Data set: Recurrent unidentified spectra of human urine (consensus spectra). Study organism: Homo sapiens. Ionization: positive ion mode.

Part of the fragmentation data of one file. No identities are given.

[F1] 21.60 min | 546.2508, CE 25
picco 546.2507: 0.07; picco 533.0941: 0.05; picco 523.2355: 1.00; picco 505.2250: 0.81; picco 504.3055: 0.05; picco 504.2665: 0.26; picco 487.2146: 0.12; picco 486.2531: 0.38; picco 479.2452: 0.25; picco 461.2332: 0.29; picco 457.2494: 0.05; picco 443.2239: 0.11; picco 432.0090: 0.05; picco 431.2246: 0.27; picco 413.2134: 0.28; picco 404.2182: 0.14; picco 403.2149: 0.05; picco 386.2065: 0.08; picco 377.1804: 0.08; picco 370.2990: 0.05; picco 311.1327: 0.06; picco 253.2384: 0.05; picco 229.1668: 0.05; picco 224.9202: 0.05; picco 177.1966: 0.05; picco 120.0291: 0.05; picco 55.8911: 0.05; picco 50.0347: 0.05

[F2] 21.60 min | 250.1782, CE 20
picco 250.1778: 1.00; picco 245.1066: 0.04; picco 229.8918: 0.03; picco 229.0017: 0.04; picco 227.9258: 0.09; picco 227.0221: 0.07; picco 226.9254: 0.12; picco 208.9442: 0.03; picco 204.2076: 0.03; picco 201.9594: 0.03; picco 194.1256: 0.04; picco 181.0004: 0.03; picco 178.2269: 0.08; picco 119.0245: 0.03; picco 117.9012: 0.03; picco 73.0625: 0.02; picco 58.0652: 0.05

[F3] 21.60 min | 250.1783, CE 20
picco 250.1781: 1.00; picco 229.0017: 0.03; picco 227.9257: 0.04; picco 227.0958: 0.06; picco 227.0221: 0.05; picco 226.9548: 0.04; picco 226.9232: 0.09; picco 219.1748: 0.02; picco 209.0116: 0.03; picco 208.9439: 0.03; picco 194.1258: 0.03; picco 177.1523: 0.02; picco 162.9900: 0.02; picco 88.0137: 0.02; picco 61.0816: 0.02; picco 58.0654: 0.25; picco 57.9058: 0.02

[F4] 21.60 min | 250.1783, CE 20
picco 250.1780: 1.00; picco 227.9256: 0.08; picco 227.0958: 0.04; picco 227.0393: 0.03; picco 227.0220: 0.07; picco 226.9540: 0.07; picco 226.9254: 0.13; picco 225.9785: 0.03; picco 209.0115: 0.09; picco 208.1053: 0.03; picco 207.0164: 0.04; picco 115.1008: 0.02; picco 90.9314: 0.03; picco 58.0652: 0.09

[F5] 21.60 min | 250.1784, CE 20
picco 250.1781: 1.00; picco 229.8918: 0.05; picco 229.0023: 0.04; picco 227.9258: 0.08; picco 227.0957: 0.04; picco 227.0224: 0.06; picco 226.9539: 0.03; picco 226.9281: 0.13; picco 211.8818: 0.03; picco 209.0119: 0.07; picco 207.0158: 0.04; picco 206.0197: 0.03; picco 185.8514: 0.03; picco 157.9083: 0.02; picco 155.0985: 0.02; picco 141.0683: 0.03; picco 134.0709: 0.02; picco 132.8497: 0.02; picco 129.8710: 0.02; picco 124.8796: 0.01; picco 82.8694: 0.02; picco 81.0534: 0.02; picco 71.9494: 0.02; picco 58.0654: 0.21

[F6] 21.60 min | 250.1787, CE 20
picco 250.1782: 1.00; picco 233.7805: 0.01; picco 229.0023: 0.04; picco 227.9262: 0.03; picco 227.0958: 0.07; picco 227.0226: 0.07; picco 226.9547: 0.05; picco 226.9241: 0.10; picco 211.2552: 0.02; picco 209.0849: 0.02; picco 209.0118: 0.05; picco 208.9438: 0.04; picco 207.0167: 0.03; picco 73.8777: 0.01; picco 58.0654: 0.27; picco 54.9827: 0.02

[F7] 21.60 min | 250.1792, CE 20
picco 250.1780: 1.00; picco 229.8922: 0.03; picco 227.9256: 0.11; picco 227.0956: 0.05; picco 227.0219: 0.06; picco 226.9544: 0.05; picco 226.9270: 0.18; picco 210.1864: 0.02; picco 209.0117: 0.08; picco 194.1263: 0.05; picco 181.9989: 0.03; picco 162.9903: 0.03; picco 103.0117: 0.02; picco 82.9947: 0.03; picco 58.0653: 0.31; picco 54.9413: 0.02

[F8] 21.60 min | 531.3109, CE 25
picco 531.3101: 1.00; picco 433.0721: 0.04; picco 418.3783: 0.05; picco 355.1868: 0.08; picco 347.9505: 0.05; picco 309.2069: 0.34; picco 306.2403: 0.05; picco 263.1201: 0.04; picco 241.0244: 0.03; picco 237.0809: 0.05; picco 208.8577: 0.05; picco 184.9797: 0.05; picco 164.0378: 0.07; picco 147.0925: 0.05; picco 138.8581: 0.05; picco 110.9182: 0.05; picco 94.0897: 0.05; picco 85.0286: 0.07; picco 83.9197: 0.05; picco 70.9885: 0.05

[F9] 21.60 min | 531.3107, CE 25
picco 531.3101: 1.00; picco 491.8983: 0.06; picco 490.2458: 0.09; picco 437.7621: 0.06; picco 355.1872: 0.06; picco 337.1694: 0.07; picco 324.8940: 0.06; picco 309.2062: 0.28; picco 254.0215: 0.06; picco 178.2260: 0.19; picco 84.9367: 0.05; picco 74.0456: 0.06; picco 70.9074: 0.03; picco 57.0683: 0.03

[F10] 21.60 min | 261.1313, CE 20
picco 238.9462: 1.00

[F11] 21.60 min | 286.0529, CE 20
picco 286.0533: 0.18; picco 281.0482: 0.07; picco 277.0527: 0.02; picco 274.1249: 0.03; picco 265.1196: 0.04; picco 263.0372: 1.00; picco 261.0215: 0.08; picco 258.0347: 0.05; picco 245.0268: 0.03; picco 218.0625: 0.05; picco 186.0994: 0.04; picco 185.0963: 0.04

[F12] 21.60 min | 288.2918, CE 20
picco 288.2903: 1.00; picco 281.9930: 0.01; picco 265.9035: 0.02; picco 264.8737: 0.02; picco 247.8945: 0.02; picco 241.9155: 0.01; picco 241.0547: 0.01; picco 237.9091: 0.04; picco 223.9042: 0.02; picco 220.9352: 0.07; picco 219.8978: 0.02; picco 208.8838: 0.01; picco 203.0707: 0.02; picco 192.9844: 0.01; picco 182.9356: 0.01; picco 178.2263: 0.03; picco 134.0455: 0.01; picco 106.0866: 0.02; picco 90.9771: 0.11; picco 82.0068: 0.01; picco 78.0403: 0.01; picco 72.9310: 0.01; picco 68.9986: 0.01; picco 66.9408: 0.01; picco 63.8859: 0.01

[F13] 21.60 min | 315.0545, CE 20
picco 315.0540: 0.19; picco 309.9007: 0.07; picco 305.0690: 0.19; picco 297.1851: 0.14; picco 296.9500: 0.11; picco 291.1841: 0.04; picco 287.0598: 0.05; picco 269.1902: 0.26; picco 268.9836: 0.11; picco 268.9116: 0.08; picco 251.8992: 0.05; picco 250.9010: 0.21; picco 232.8896: 0.11; picco 222.2206: 0.04; picco 216.0446: 0.09; picco 213.2078: 0.04; picco 207.0545: 0.05; picco 199.1110: 0.05; picco 189.0433: 0.12; picco 187.1119: 1.00; picco 167.1178: 0.04; picco 164.9136: 0.04; picco 147.1165: 0.04; picco 147.0802: 0.04; picco 139.0861: 0.04; picco 112.1072: 0.04; picco 80.9541: 0.05; picco 70.9106: 0.04

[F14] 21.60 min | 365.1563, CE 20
picco 365.1571: 1.00; picco 347.2214: 0.02; picco 335.7209: 0.02; picco 329.2090: 0.02; picco 324.1472: 0.01; picco 324.0887: 0.02; picco 321.1221: 0.02; picco 317.3156: 0.02; picco 310.9370: 0.02; picco 307.2733: 0.01; picco 306.1768: 0.02; picco 280.8646: 0.02; picco 280.0503: 0.03; picco 262.2139: 0.02; picco 257.0464: 0.03; picco 233.0701: 0.02; picco 232.9279: 0.02; picco 155.9734: 0.01; picco 126.0527: 0.02; picco 122.0286: 0.01; picco 87.0989: 0.01; picco 86.8707: 0.01; picco 84.1122: 0.02; picco 74.0314: 0.01

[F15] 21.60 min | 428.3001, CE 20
picco 428.3010: 1.00; picco 410.1268: 0.03; picco 400.9117: 0.01; picco 400.0084: 0.01; picco 387.1499: 0.01; picco 381.9909: 0.02; picco 369.2274: 0.04; picco 359.0292: 0.02; picco 351.2173: 0.02; picco 324.1510: 0.01; picco 323.2221: 0.03; picco 270.7645: 0.01; picco 252.1046: 0.03; picco 251.1022: 0.02; picco 180.0749: 0.01; picco 178.9926: 0.03; picco 177.0909: 0.01; picco 135.0407: 0.01; picco 118.9713: 0.03; picco 100.0058: 0.01; picco 85.9114: 0.01; picco 58.0812: 0.01

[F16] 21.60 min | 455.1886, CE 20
picco 455.1887: 0.64; picco 414.1958: 0.04; picco 408.4812: 0.03; picco 386.8615: 0.03; picco 325.2558: 0.03; picco 317.0480: 0.10; picco 289.8202: 0.03; picco 279.1931: 0.09; picco 279.1568: 1.00; picco 273.0025: 0.03; picco 269.9096: 0.03; picco 219.7872: 0.03; picco 162.1104: 0.02; picco 141.0160: 0.16; picco 121.9645: 0.02; picco 98.9591: 0.02; picco 90.9768: 0.04; picco 71.0687: 0.03

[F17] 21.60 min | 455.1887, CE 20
picco 455.1892: 0.58; picco 437.9994: 0.03; picco 415.9958: 0.03; picco 393.3752: 0.03; picco 390.7360: 0.03; picco 386.8643: 0.03; picco 366.6630: 0.03; picco 317.0494: 0.07; picco 279.2305: 0.03; picco 279.1938: 0.10; picco 279.1570: 1.00; picco 269.1808: 0.03; picco 252.8145: 0.03; picco 251.8990: 0.03; picco 192.1088: 0.03; picco 141.0161: 0.20; picco 127.1641: 0.02; picco 122.8461: 0.03; picco 117.0459: 0.03; picco 95.0702: 0.04

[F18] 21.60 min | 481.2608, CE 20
picco 481.2629: 1.00; picco 453.1776: 0.03; picco 339.2839: 0.02; picco 328.3813: 0.02; picco 321.9848: 0.02; picco 314.7450: 0.02; picco 301.8768: 0.02; picco 248.1646: 0.01; picco 232.9972: 0.05; picco 224.9177: 0.02; picco 223.7596: 0.02; picco 207.2116: 0.03; picco 123.1332: 0.01; picco 106.1170: 0.02; picco 77.9759: 0.02; picco 70.8950: 0.02; picco 68.0830: 0.01; picco 67.8883: 0.01

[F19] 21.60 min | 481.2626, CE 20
picco 481.2635: 1.00; picco 453.1792: 0.02; picco 391.2995: 0.01; picco 364.2177: 0.02; picco 355.1116: 0.02; picco 305.2104: 0.04; picco 290.7408: 0.02; picco 284.7553: 0.02; picco 282.9050: 0.02; picco 215.1067: 0.02; picco 197.9604: 0.02; picco 153.0108: 0.02; picco 131.9559: 0.01; picco 110.9138: 0.01; picco 103.8963: 0.01; picco 84.9721: 0.02; picco 55.0555: 0.02

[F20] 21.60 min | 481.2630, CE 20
picco 481.2636: 1.00; picco 434.8656: 0.04; picco 429.2694: 0.03; picco 421.8994: 0.03; picco 408.3809: 0.03; picco 387.2189: 0.03; picco 352.7343: 0.03; picco 332.2302: 0.02; picco 305.2113: 0.04; picco 305.1725: 0.04; picco 146.9865: 0.02; picco 110.0551: 0.03; picco 62.9806: 0.03; picco 50.0734: 0.02

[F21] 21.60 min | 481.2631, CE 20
picco 481.2628: 1.00; picco 359.6620: 0.03; picco 350.8944: 0.03; picco 307.8238: 0.02; picco 306.3477: 0.03; picco 302.1763: 0.01; picco 279.0038: 0.02; picco 277.2338: 0.01; picco 243.0923: 0.02; picco 242.1032: 0.01; picco 232.9970: 0.05; picco 157.8567: 0.02; picco 136.9091: 0.01; picco 124.0920: 0.02; picco 117.9378: 0.01; picco 112.1119: 0.01; picco 102.0682: 0.01; picco 89.0599: 0.02

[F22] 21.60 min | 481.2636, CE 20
picco 481.2629: 1.00; picco 467.2258: 0.02; picco 388.0858: 0.02; picco 361.0996: 0.02; picco 334.8461: 0.02; picco 305.2474: 0.02; picco 305.2094: 0.03; picco 303.3243: 0.01; picco 301.8761: 0.02; picco 243.9318: 0.02; picco 213.7969: 0.02; picco 123.0554: 0.03; picco 83.1050: 0.02; picco 64.9121: 0.02; picco 63.0546: 0.01

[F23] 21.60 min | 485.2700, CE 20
picco 485.2690: 0.22; picco 426.1954: 0.17; picco 351.1862: 0.05; picco 327.1852: 0.03; picco 309.2409: 0.06; picco 309.1748: 0.07; picco 291.1639: 0.05; picco 162.1129: 1.00

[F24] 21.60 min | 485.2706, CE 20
picco 485.2682: 0.27; picco 482.9452: 0.03; picco 439.8439: 0.04; picco 426.1953: 0.16; picco 424.7965: 0.03; picco 422.5119: 0.03; picco 421.8351: 0.03; picco 360.1804: 0.03; picco 351.1855: 0.11; picco 327.1850: 0.06; picco 309.2403: 0.26; picco 309.2049: 0.06; picco 309.1751: 0.10; picco 303.3740: 0.02; picco 291.1642: 0.09; picco 267.8264: 0.03; picco 254.1032: 0.03; picco 218.8809: 0.03; picco 195.0415: 0.03; picco 183.7890: 0.03; picco 162.1127: 1.00; picco 63.0226: 0.03

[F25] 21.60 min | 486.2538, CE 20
picco 486.2541: 1.00; picco 448.3664: 0.02; picco 439.8441: 0.03; picco 435.2892: 0.02; picco 427.0527: 0.02; picco 350.8923: 0.02; picco 335.1644: 0.02; picco 257.2262: 0.02; picco 251.0550: 0.01; picco 172.0393: 0.02; picco 156.9836: 0.02; picco 151.0295: 0.01; picco 93.8589: 0.01

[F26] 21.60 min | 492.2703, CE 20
picco 492.2687: 1.00; picco 474.2569: 0.08; picco 383.8276: 0.05; picco 382.8660: 0.05; picco 321.0455: 0.06; picco 316.1971: 0.06; picco 307.6639: 0.05; picco 273.1836: 0.06; picco 229.1160: 0.05; picco 165.8412: 0.05; picco 92.0248: 0.04; picco 57.8890: 0.04

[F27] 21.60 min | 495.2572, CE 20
picco 495.2574: 0.37; picco 447.2815: 0.05; picco 319.2242: 1.00; picco 319.1888: 0.13; picco 310.7388: 0.05; picco 307.6680: 0.04; picco 288.9222: 0.08; picco 196.8154: 0.03; picco 166.2082: 0.04; picco 143.0717: 0.05; picco 126.1478: 0.03; picco 119.8367: 0.03; picco 82.9450: 0.05; picco 77.0826: 0.05; picco 67.9972: 0.03; picco 62.9780: 0.03; picco 53.9037: 0.04

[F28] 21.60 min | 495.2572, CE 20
picco 495.2572: 0.33; picco 434.1447: 0.03; picco 427.9722: 0.03; picco 421.9113: 0.02; picco 401.3290: 0.03; picco 375.2051: 0.03; picco 358.8360: 0.03; picco 319.2244: 1.00; picco 319.1877: 0.07; picco 288.9196: 0.03; picco 217.0315: 0.05; picco 199.0209: 0.04; picco 165.2088: 0.03; picco 150.0520: 0.03; picco 80.9478: 0.04; picco 77.0528: 0.03; picco 72.8800: 0.03

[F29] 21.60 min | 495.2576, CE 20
picco 495.2575: 0.31; picco 459.2733: 0.04; picco 436.4794: 0.04; picco 336.0394: 0.04; picco 332.0627: 0.04; picco 319.2252: 1.00; picco 319.1898: 0.08; picco 306.2242: 0.03; picco 262.3312: 0.02; picco 244.1733: 0.04; picco 217.0322: 0.06; picco 199.0217: 0.06; picco 172.2226: 0.03; picco 151.8315: 0.02; picco 127.8539: 0.03; picco 70.0277: 0.03

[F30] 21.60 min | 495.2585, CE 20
picco 495.2564: 0.36; picco 427.5259: 0.05; picco 378.6552: 0.05; picco 343.6555: 0.05; picco 330.4117: 0.05; picco 319.2246: 1.00; picco 319.1887: 0.15; picco 319.1535: 0.05; picco 312.0454: 0.04; picco 301.2516: 0.07; picco 261.3091: 0.05; picco 255.1709: 0.05; picco 197.1129: 0.03; picco 193.1590: 0.05; picco 164.0156: 0.05; picco 161.9221: 0.04; picco 148.1484: 0.03; picco 122.9848: 0.03; picco 109.0785: 0.05; picco 98.0715: 0.04; picco 95.0616: 0.03; picco 89.0595: 0.05; picco 81.9330: 0.03; picco 73.0405: 0.05
